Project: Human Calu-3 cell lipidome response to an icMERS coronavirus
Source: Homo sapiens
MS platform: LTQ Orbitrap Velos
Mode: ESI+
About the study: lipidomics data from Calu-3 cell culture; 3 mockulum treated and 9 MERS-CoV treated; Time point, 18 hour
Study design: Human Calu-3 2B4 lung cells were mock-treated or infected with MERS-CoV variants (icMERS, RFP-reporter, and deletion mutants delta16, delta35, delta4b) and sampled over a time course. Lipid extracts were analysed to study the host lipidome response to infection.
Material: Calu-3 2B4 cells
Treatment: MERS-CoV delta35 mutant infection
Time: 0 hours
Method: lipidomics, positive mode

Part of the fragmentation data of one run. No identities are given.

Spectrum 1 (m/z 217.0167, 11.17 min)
#peak_mz	Relative intensity
95.1175	669
110.9959	579
114.1112	456
115.0799	431
128.9702	838
135.0754	1038
147.1145	1608
149.1600	434
155.0851	4963
157.1016	10000
158.0061	2188
159.0903	677
161.1010	1880
173.0113	5918
174.9934	963
175.9725	4729
189.0714	1295
199.0635	8125

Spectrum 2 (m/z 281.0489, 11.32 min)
#peak_mz	Relative intensity
123.1070	641
137.0968	388
139.1201	390
149.1891	388
161.1294	433
165.1788	357
169.1008	378
195.2168	433
205.1849	380
207.2276	402
221.1495	768
235.2628	407
239.1674	471
245.2244	2749
246.2447	1438
262.1818	521
263.2427	10000
264.2354	2900

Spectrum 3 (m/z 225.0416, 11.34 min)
#peak_mz	Relative intensity
95.0265	451
105.0859	3030
111.1160	475
123.1106	666
137.0695	902
141.0573	439
151.1111	1246
165.0904	1113
167.1165	918
169.0622	450
179.1257	994
183.0875	364
189.1626	1884
193.0780	627
207.0573	10000
208.1320	757
208.9518	5713
211.0690	743

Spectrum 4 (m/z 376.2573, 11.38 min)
#peak_mz	Relative intensity
209.1133	945
291.1389	816
292.2791	1795
293.2306	10000
294.1845	1598
302.2219	4564
303.2488	1131
306.2228	2007
319.1842	399
341.1774	491
358.2734	7393
359.3321	2431
367.1879	429

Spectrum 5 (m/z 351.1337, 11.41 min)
#peak_mz	Relative intensity
137.1070	1113
138.1144	4916
185.1555	1715
191.2091	973
219.1752	1268
229.1401	2793
237.1988	1421
239.1660	963
255.1353	970
266.9864	1249
281.3196	1093
291.1945	1886
293.2631	4346
295.1853	1225
305.2756	2653
315.3011	1553
333.2896	10000
334.3795	1545

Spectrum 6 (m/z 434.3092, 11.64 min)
#peak_mz	Relative intensity
127.1573	1487
321.0605	5015
321.9095	1481
322.9055	6187
346.3748	1410
349.9066	1726
371.1833	1086
374.1284	2715
375.3633	3337
376.3641	3711
377.3843	3013
389.3709	1260
390.1124	1351
391.0924	2141
399.2462	1215
416.3078	10000
417.3522	8486
426.4775	1151

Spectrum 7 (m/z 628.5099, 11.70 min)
#peak_mz	Relative intensity
140.0179	581
341.2596	240
377.3532	274
403.3022	232
474.4869	654
489.4222	2754
490.4364	625
515.4351	543
516.4521	10000
517.5076	1685
611.5421	479

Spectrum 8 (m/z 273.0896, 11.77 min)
#peak_mz	Relative intensity
135.0500	1372
143.0181	426
149.0682	1130
151.0705	759
163.0612	445
175.0720	651
199.1651	384
203.0971	2133
215.0893	1321
217.0951	3071
227.1722	1179
229.1871	688
231.0772	983
237.1632	930
243.1317	668
245.1914	2153
255.1089	10000
255.9828	1245

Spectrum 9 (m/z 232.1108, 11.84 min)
#peak_mz	Relative intensity
147.0809	56
161.0961	63
174.1275	75
175.1113	129
176.1150	94
189.1265	118
232.1114	10000

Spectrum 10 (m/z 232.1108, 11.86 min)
#peak_mz	Relative intensity
97.1077	347
122.0376	410
133.0511	833
136.1388	509
161.0292	818
162.1010	299
164.9512	732
168.9185	1299
174.1248	3806
175.2181	3562
176.1102	2194
189.0611	3364
190.0929	1597
200.1603	387
204.2114	975
214.1508	10000
215.1440	2786
217.0883	948

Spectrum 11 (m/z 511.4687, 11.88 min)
#peak_mz	Relative intensity
128.9606	2534
297.1547	1273
311.2064	3291
329.2708	1285
371.2474	3894
372.2056	1505
404.2563	1461
427.0470	1591
428.2949	6328
429.1861	1550
451.3067	4019
452.2781	1385
453.2904	2976
467.2640	1698
493.3482	10000
494.3432	5107
495.4259	1224
502.9338	6455

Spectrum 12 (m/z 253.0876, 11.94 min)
#peak_mz	Relative intensity
59.0417	771
111.0364	663
123.0758	520
138.1079	723
139.0910	502
149.1156	599
151.0827	556
177.0527	586
179.1806	605
192.9706	2267
194.1813	474
195.0982	1624
196.2213	663
197.0995	642
207.2010	1477
211.0663	2935
217.1812	1940
235.2202	10000

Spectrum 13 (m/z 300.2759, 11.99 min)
#peak_mz	Relative intensity
123.1162	226
140.1429	8618
141.1461	272
178.0933	300
263.7324	3845
264.2343	495
300.2749	10000

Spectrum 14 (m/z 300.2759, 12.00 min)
#peak_mz	Relative intensity
140.0478	10000
141.1077	1141
199.0208	351
200.0347	359
225.2744	235
257.9536	311
263.8851	7998
272.1889	297
282.1640	1814
283.1612	1674
291.7318	1614
292.3421	1007

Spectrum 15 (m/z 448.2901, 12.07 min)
#peak_mz	Relative intensity
141.1216	1550
289.2771	846
290.1735	1191
307.3362	497
309.3645	558
336.3043	448
344.3118	380
346.1870	289
363.1817	775
364.2870	3252
388.2715	835
389.0401	674
390.2507	10000
392.3666	946
413.1888	400
430.3059	2289
431.3974	2269
432.1288	1559

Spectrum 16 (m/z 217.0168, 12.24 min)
#peak_mz	Relative intensity
83.0841	553
95.1268	1925
111.1044	878
115.0175	1799
129.0085	1015
133.0907	785
135.1698	1059
147.1686	1310
155.0928	6870
157.1435	9541
158.0641	2292
161.1458	2778
171.1806	799
173.0711	8843
175.1683	3762
176.0337	4399
189.1357	4771
199.1060	10000

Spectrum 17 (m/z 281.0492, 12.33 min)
#peak_mz	Relative intensity
97.0402	300
109.1227	269
122.9662	539
137.0682	337
147.0125	334
151.0594	343
165.1758	467
179.1753	428
205.1292	265
221.1982	567
223.1390	432
225.2390	324
235.1143	602
245.2561	3562
246.2972	1244
262.2243	491
263.1933	10000
264.1926	2479

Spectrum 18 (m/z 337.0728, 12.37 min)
#peak_mz	Relative intensity
123.0572	480
165.0768	635
191.2179	668
215.1451	668
224.9329	902
235.2688	570
245.2408	897
249.1821	618
259.1616	540
261.2393	497
277.2482	1650
279.2714	758
291.3163	876
301.3437	1148
305.3451	672
309.3391	843
319.2509	10000
320.2576	642

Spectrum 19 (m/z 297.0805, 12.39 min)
#peak_mz	Relative intensity
113.0207	521
126.8707	367
135.0568	558
183.2097	294
193.1657	467
195.2258	318
209.2492	280
219.1526	404
233.2567	481
237.1748	663
239.1435	352
251.2903	644
255.2095	1017
261.2335	1036
269.2737	371
279.2938	10000
280.3308	1459
281.0420	5781

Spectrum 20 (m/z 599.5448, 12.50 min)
#peak_mz	Relative intensity
140.1122	536
349.3836	205
460.4854	6475
461.5320	648
487.4574	10000
488.5627	2186
525.5691	223
539.3854	730
541.3871	359
555.8987	286
569.2068	203
581.3922	1252
582.4899	675
590.8254	760

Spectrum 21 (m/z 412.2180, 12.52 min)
#peak_mz	Relative intensity
313.2008	905
355.1440	3962
356.1912	10000
357.3013	607
367.3409	220
369.3105	1278
394.1497	799
395.3441	1047

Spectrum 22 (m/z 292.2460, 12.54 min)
#peak_mz	Relative intensity
109.0214	2290
113.0067	958
131.0175	3062
151.1286	1021
163.1720	947
169.1314	5957
170.1605	10000
231.0714	804
232.1368	837
233.2407	2617
234.1678	1179
236.1971	1288
237.1355	829
247.2902	1471
257.2437	2201
261.2664	855
274.2495	7949
275.1895	6221

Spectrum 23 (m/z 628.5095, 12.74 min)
#peak_mz	Relative intensity
140.0446	760
341.3784	798
377.3784	472
403.3269	240
474.5694	942
489.4354	2839
490.4830	823
515.4778	1447
516.4490	10000
517.4856	1991
527.4089	201
543.0607	297
610.3646	464
611.4200	1008

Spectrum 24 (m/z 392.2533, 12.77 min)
#peak_mz	Relative intensity
170.1410	1451
171.1448	795
290.1813	435
306.1799	1908
307.1836	6372
308.1862	10000
309.1711	327
364.2492	349
374.2421	2745

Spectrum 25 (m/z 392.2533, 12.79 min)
#peak_mz	Relative intensity
170.0688	340
289.2003	215
290.1805	892
306.1700	344
307.2056	1081
308.2010	3867
309.2094	269
374.2947	10000

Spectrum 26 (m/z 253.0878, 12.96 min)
#peak_mz	Relative intensity
59.0731	523
95.0334	636
111.1103	586
123.1179	696
125.0722	722
137.1564	764
151.0937	806
163.1966	426
165.1937	788
177.0290	474
193.1041	2678
195.0407	2263
196.1329	688
207.2194	862
210.9606	3784
217.2676	2598
235.1839	10000
236.1766	1455

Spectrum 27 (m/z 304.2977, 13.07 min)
#peak_mz	Relative intensity
91.0510	1956
164.9347	937
181.1065	998
182.0731	3133
212.1544	10000
220.0922	1107
234.2206	1789
244.2292	1887
245.0384	1454
248.1565	803
256.1855	4184
258.1765	1922
259.0221	835
260.1653	895
262.1295	1772
276.2428	1366
286.1883	9486
287.0987	3163

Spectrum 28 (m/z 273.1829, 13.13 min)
#peak_mz	Relative intensity
123.0579	927
135.0405	1279
148.9891	4871
151.1760	1047
161.0633	824
163.0712	2556
185.1148	847
188.9654	1199
199.1247	925
203.0588	1299
215.1530	3086
217.0788	2747
227.2188	1294
229.2218	1279
231.1938	2196
245.2469	1841
255.1682	10000
256.1385	1559

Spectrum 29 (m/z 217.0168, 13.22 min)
#peak_mz	Relative intensity
99.0934	350
114.0945	643
115.0993	571
119.0745	450
129.9528	370
149.0901	831
155.0138	5723
157.0445	10000
158.0618	1095
161.0483	1752
170.1283	483
173.0951	5840
174.1181	341
175.1667	1526
175.9671	4233
189.1572	1709
198.2262	701
199.1158	8574

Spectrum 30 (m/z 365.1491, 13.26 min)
#peak_mz	Relative intensity
109.1006	715
123.0791	417
123.1164	573
128.9532	901
149.0590	657
163.1111	447
198.1783	411
217.9957	417
252.8116	374
319.2592	449
329.2453	547
347.2640	376
347.2962	777
355.9703	399
365.1497	10000

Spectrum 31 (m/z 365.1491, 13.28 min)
#peak_mz	Relative intensity
123.1015	406
154.9890	567
195.2318	561
223.1113	410
233.1891	423
243.3077	597
283.1042	669
305.2951	1595
307.3163	3228
319.3835	657
320.7519	706
321.3747	410
323.3637	1060
329.3123	986
346.4268	1187
347.3368	10000
348.2856	705
356.1826	759

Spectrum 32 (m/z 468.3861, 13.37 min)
#peak_mz	Relative intensity
183.9703	1312
383.0592	618
450.3594	1609
451.3726	10000

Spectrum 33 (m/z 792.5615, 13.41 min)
#peak_mz	Relative intensity
593.6157	260
605.6317	1202
606.6069	2242
607.5933	10000

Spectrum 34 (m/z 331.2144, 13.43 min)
#peak_mz	Relative intensity
123.1410	884
210.1985	822
211.1691	744
219.1154	737
221.2815	652
247.0666	1021
252.9905	1840
255.0899	1458
264.7290	876
270.2645	1355
271.2715	10000
272.1802	657
285.2108	1804
289.1328	855
295.2697	5112
303.2581	1207
313.2155	9976
314.3148	2277

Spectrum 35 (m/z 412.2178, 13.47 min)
#peak_mz	Relative intensity
257.0889	410
313.1512	2079
328.1624	220
355.1487	10000
356.1568	8271
369.2136	400
412.2190	7935

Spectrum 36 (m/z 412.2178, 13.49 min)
#peak_mz	Relative intensity
313.1934	765
355.2091	3379
356.2167	10000
357.2517	333
369.2773	1443
394.3264	275

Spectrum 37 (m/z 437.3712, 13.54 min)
#peak_mz	Relative intensity
367.3116	306
377.1451	257
379.2121	261
384.3184	1194
385.3704	538
392.2402	3052
401.2278	223
402.3470	6309
403.3185	240
419.3566	10000
420.3665	7856

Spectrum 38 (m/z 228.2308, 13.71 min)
#peak_mz	Relative intensity
88.1178	772
95.0842	434
102.0875	428
112.1421	532
126.0957	1343
128.1560	1605
139.0956	443
151.1633	568
166.1650	499
168.1876	2072
170.1454	840
171.1223	743
175.1150	518
182.1673	2212
193.1880	5928
210.1714	10000
211.2163	4465
211.9184	384

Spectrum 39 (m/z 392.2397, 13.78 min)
#peak_mz	Relative intensity
222.1216	140
306.1802	1401
307.1836	4829
308.1858	5625
309.1708	150
364.2501	215
374.2412	402
392.2435	10000

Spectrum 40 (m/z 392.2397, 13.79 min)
#peak_mz	Relative intensity
223.1247	271
224.1628	338
289.1990	701
290.1860	1399
306.1993	3003
307.2220	9795
308.1900	8735
309.1412	955
363.2825	442
364.2717	388
374.2747	10000

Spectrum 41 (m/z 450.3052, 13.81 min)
#peak_mz	Relative intensity
91.9240	1470
124.9993	4418
128.0264	1756
128.9526	2969
137.9735	1518
163.0148	6895
181.0247	2260
184.0727	4681
223.9994	1613
232.1417	1566
242.7594	1561
269.0593	1607
303.2979	1719
308.1960	7438
374.2433	2723
391.2223	10000
392.2524	3112
399.8066	1598

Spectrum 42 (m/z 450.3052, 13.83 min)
#peak_mz	Relative intensity
153.0607	363
184.0815	842
309.0829	295
333.2737	334
365.1566	765
365.9736	370
376.2827	266
388.3022	403
389.9792	958
391.3188	4863
392.3069	10000
393.4221	310
394.1401	315
406.2878	535
423.2232	255
432.3956	2537
433.3905	1707
434.1159	252

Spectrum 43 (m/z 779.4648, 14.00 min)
#peak_mz	Relative intensity
184.0049	2023
451.3953	2417
581.7175	1849
594.6367	1591
665.2927	3311
683.3601	2037
695.2508	4038
700.6692	6270
719.3126	1758
720.3928	2213
721.4356	2922
722.0474	1543
745.6506	1669
751.1616	1632
758.9125	2433
762.5654	3582
763.4826	10000
771.5466	3103

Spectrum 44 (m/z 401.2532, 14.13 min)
#peak_mz	Relative intensity
199.0505	947
200.0254	734
201.0471	829
299.1917	1958
300.1758	4753
301.2042	10000
383.3529	514

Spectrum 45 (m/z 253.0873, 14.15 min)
#peak_mz	Relative intensity
59.0865	575
95.0616	471
97.0408	432
109.0424	775
111.0863	551
123.1080	718
125.0697	475
137.0659	878
151.0777	547
193.0254	2284
194.9739	1732
196.1792	551
197.1359	977
211.0446	2522
217.2049	1606
225.2425	425
235.1292	10000
236.1611	728

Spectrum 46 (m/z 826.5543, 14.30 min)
#peak_mz	Relative intensity
221.9505	1055
341.3127	361
605.6084	251
627.6257	10000
641.6204	565
725.6605	1400
728.6824	323

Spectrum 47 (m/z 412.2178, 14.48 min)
#peak_mz	Relative intensity
257.0889	367
313.1513	2031
328.1618	207
355.1489	10000
356.1568	7837
369.2134	423
412.2191	7822

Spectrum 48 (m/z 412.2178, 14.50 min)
#peak_mz	Relative intensity
313.1443	894
355.1504	3408
356.1241	10000
357.0800	255
369.2248	1324

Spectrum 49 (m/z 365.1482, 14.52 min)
#peak_mz	Relative intensity
123.1249	479
189.0826	452
243.0828	1222
246.9917	622
263.1683	551
265.1881	467
289.2515	540
291.2014	1036
305.2664	3503
307.2272	1748
309.1332	830
319.1578	727
321.1100	539
323.2125	742
329.2910	926
337.2520	620
347.1761	10000
348.2846	1105

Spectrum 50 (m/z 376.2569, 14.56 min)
#peak_mz	Relative intensity
209.1037	278
256.2002	104
288.0433	126
289.2563	93
291.0355	160
293.1567	1317
294.3170	208
295.1590	144
302.2972	569
303.2217	114
316.2327	139
318.2458	131
320.3369	136
334.1412	95
341.3226	143
358.2521	1998
359.2647	800
376.2588	10000

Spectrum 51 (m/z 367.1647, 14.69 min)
#peak_mz	Relative intensity
207.0700	352
233.2545	453
239.2458	401
245.1554	661
247.2831	359
249.1356	598
282.9532	434
293.2859	778
307.1786	2280
309.0909	4578
311.1462	1115
324.2363	349
325.1611	409
330.3708	480
331.3461	1400
340.1149	1016
349.2445	10000
350.3011	1246

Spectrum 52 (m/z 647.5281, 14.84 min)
#peak_mz	Relative intensity
140.1281	402
396.2720	608
461.5069	207
508.4423	6611
509.4534	746
526.5220	914
527.5001	239
534.5687	468
535.4612	10000
536.4722	1048
562.0275	211
600.6024	3772
601.6696	244
629.5279	1140
630.5164	476

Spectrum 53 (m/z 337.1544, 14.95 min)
#peak_mz	Relative intensity
109.0558	732
149.1333	634
165.0765	602
191.1309	522
193.0671	551
207.1056	768
223.2086	521
235.1184	647
243.2501	449
249.2042	779
263.2391	489
277.2510	1164
279.2844	523
281.1671	1470
291.3047	629
301.2508	2104
319.2329	10000
320.0631	689

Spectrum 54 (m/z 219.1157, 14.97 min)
#peak_mz	Relative intensity
91.0695	10000
109.0964	774
121.0622	942
135.1342	3330
141.0991	6025
141.9544	759
149.0974	1375
150.0473	751
159.0934	3960
160.9605	1156
163.0859	3943
173.1523	1376
175.0457	2056
176.1368	762
177.1909	2379
178.0734	4294
191.2035	1689
201.1809	5615

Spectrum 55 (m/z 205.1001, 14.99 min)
#peak_mz	Relative intensity
81.0387	394
107.0535	1156
109.0840	1630
121.0402	3525
123.0594	640
129.0230	571
135.0707	4746
144.9440	421
146.9668	2930
148.0800	546
149.0876	3826
159.0706	542
161.0933	792
163.0919	2957
163.9686	10000
177.1526	1260
187.0805	1195
188.1413	1014

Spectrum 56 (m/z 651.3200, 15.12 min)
#peak_mz	Relative intensity
277.2647	1694
309.3818	2488
337.1339	1354
488.9704	2970
521.7422	2000
535.4195	1834
539.4791	4204
549.4752	4545
566.2458	2741
567.1386	3776
591.3602	5189
593.3570	6475
607.0664	2374
615.7216	2677
621.1023	1686
633.3657	10000
634.4506	4515
636.4280	1774

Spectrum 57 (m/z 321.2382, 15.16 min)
#peak_mz	Relative intensity
123.1128	844
137.0630	804
139.0556	485
149.0973	524
151.0975	1013
156.1719	614
177.1188	506
179.0789	418
193.1420	663
207.2372	474
233.1197	1735
239.1112	609
261.2093	1611
263.3158	779
285.2704	1698
293.2948	465
303.2989	10000
304.3635	483

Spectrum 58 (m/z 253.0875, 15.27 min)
#peak_mz	Relative intensity
59.0666	1213
83.0282	664
109.0523	920
123.0924	930
137.1374	1030
141.0473	900
151.0706	1721
169.0657	734
177.0689	691
179.1108	809
193.0773	1562
195.0755	3645
196.1825	1252
207.1570	1478
210.9868	3296
217.1674	2003
235.1341	10000
236.1221	568

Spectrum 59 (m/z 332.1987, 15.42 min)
#peak_mz	Relative intensity
149.0280	4135
150.0807	2249
210.2535	3264
247.0834	2488
248.0743	2021
255.0849	2259
272.2835	6266
275.3275	1905
286.3358	1974
288.2854	1886
290.2800	2328
296.3304	2002
297.1642	4037
300.1749	2555
304.3796	2478
313.3208	3145
314.2387	10000
315.2880	9043

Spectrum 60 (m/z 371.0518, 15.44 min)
#peak_mz	Relative intensity
195.0291	1937
253.1389	347
259.2429	899
268.2693	519
269.1260	350
283.1647	334
287.0732	359
295.0024	751
301.1441	314
311.2366	709
313.1661	442
327.3517	602
329.0975	5586
335.3802	650
352.3533	555
353.2493	2283
354.1639	465
355.1019	10000

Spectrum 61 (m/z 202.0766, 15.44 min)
#peak_mz	Relative intensity
110.0008	55
128.9530	417
142.1587	359
179.0055	128
189.0008	63
200.0569	50
202.0770	10000

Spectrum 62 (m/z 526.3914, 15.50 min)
#peak_mz	Relative intensity
227.1411	2037
385.2906	3445
508.4836	828
509.4190	10000

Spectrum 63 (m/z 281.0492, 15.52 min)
#peak_mz	Relative intensity
109.0947	340
111.0086	564
123.1208	592
135.0575	406
151.1479	397
155.1564	449
161.0844	446
169.1134	428
179.1504	351
189.1656	365
193.0940	368
221.1724	593
223.1338	1125
245.2094	3669
246.2576	1026
262.3203	350
263.2322	10000
264.2516	2317

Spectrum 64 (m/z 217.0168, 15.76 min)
#peak_mz	Relative intensity
63.0834	357
95.0886	275
111.0067	227
114.1287	332
114.9946	324
129.0136	1436
145.0128	300
147.0993	408
155.0475	4539
157.0406	10000
158.0291	2654
159.1294	342
161.1026	1447
173.0915	5190
174.9184	1212
176.0225	2229
189.1719	2295
199.1247	6504

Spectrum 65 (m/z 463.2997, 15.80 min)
#peak_mz	Relative intensity
119.0843	376
128.9529	903
139.9720	375
156.1743	402
164.9202	354
226.0247	397
250.0787	424
282.2783	702
283.2807	995
288.9003	417
303.1797	3826
322.9128	344
345.9058	392
370.2104	380
375.2496	2505
386.1645	376
405.2488	1343
463.3016	10000

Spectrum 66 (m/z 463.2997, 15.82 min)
#peak_mz	Relative intensity
370.8812	612
376.3030	265
377.8766	300
379.1867	270
381.0946	271
389.3765	266
402.9461	212
403.8794	230
405.2688	10000
419.2441	236
427.4747	265
444.4181	532
445.3203	2761
446.2018	1603
454.7969	1295
455.4392	367

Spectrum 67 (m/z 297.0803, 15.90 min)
#peak_mz	Relative intensity
141.0437	478
167.0692	345
169.1553	306
179.1493	273
181.1653	913
191.1595	259
193.0586	465
205.1451	1069
219.0481	5625
223.1421	266
237.0699	605
243.2095	263
251.2705	743
255.2216	287
261.3070	828
279.2098	10000
280.3417	1070
281.0520	8218

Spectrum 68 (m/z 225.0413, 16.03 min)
#peak_mz	Relative intensity
95.0392	818
105.0694	673
109.0739	859
123.0399	1759
137.0845	1376
141.0615	593
149.1261	1053
151.1542	618
155.0684	801
165.1038	764
167.0668	1108
179.1874	1447
183.1035	1199
189.1744	1476
206.2624	670
207.1602	10000
208.0467	976
208.9641	3215

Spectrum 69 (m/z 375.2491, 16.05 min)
#peak_mz	Relative intensity
217.0323	453
232.1423	250
259.1147	3447
274.1226	7319
275.2354	318
290.2610	392
291.1659	10000
292.1916	408
293.1444	508
301.2152	202
317.2005	1616
318.2548	1989
319.2046	385
330.2461	342
331.2775	603
333.2140	215
357.1325	913

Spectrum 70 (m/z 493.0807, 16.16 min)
#peak_mz	Relative intensity
118.9024	1351
195.1385	592
390.9961	278
405.4165	327
406.3288	268
431.4601	301
433.2937	1444
434.6732	323
435.4178	328
447.4711	323
449.2658	717
450.8260	273
457.4326	492
474.4128	1438
475.5022	5435
476.2609	10000
477.1543	316
484.6703	829

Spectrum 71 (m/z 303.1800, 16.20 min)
#peak_mz	Relative intensity
135.0098	2542
149.1204	845
163.0001	1129
189.1447	979
190.9067	897
201.1019	1138
215.1533	635
219.1357	5449
220.1018	3318
221.0969	818
233.1294	1114
243.1727	827
247.2491	1930
257.2872	1968
259.2229	744
267.1205	795
275.3288	929
285.2731	10000

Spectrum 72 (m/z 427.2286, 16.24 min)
#peak_mz	Relative intensity
128.9532	80
270.1092	76
271.1151	258
282.1365	75
297.0955	72
312.1789	79
313.1748	2020
327.1772	178
340.1619	1216
354.1644	167
354.2262	279
366.1953	547
367.1968	151
370.1558	119
371.1664	276
382.2073	121
396.2231	227
427.2293	10000

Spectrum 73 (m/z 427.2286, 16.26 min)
#peak_mz	Relative intensity
129.0087	1337
269.1694	10000
271.0956	2828
287.2264	2361
297.1826	1447
313.1539	3593
315.2460	1606
327.2262	1156
340.0665	3116
341.3847	816
354.2823	1767
355.3336	1143
366.2908	1312
367.3576	2774
371.2269	5522
372.3872	822
409.3011	6491
410.4504	940

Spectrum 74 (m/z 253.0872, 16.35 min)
#peak_mz	Relative intensity
109.1192	663
111.0423	897
123.0233	1080
125.0747	549
137.0902	599
150.9863	804
155.1505	789
165.1691	865
169.0409	731
174.9807	487
192.9964	2279
194.9499	2000
196.1490	769
207.1573	1605
210.9441	2815
217.1628	1137
235.1497	10000
236.1935	525
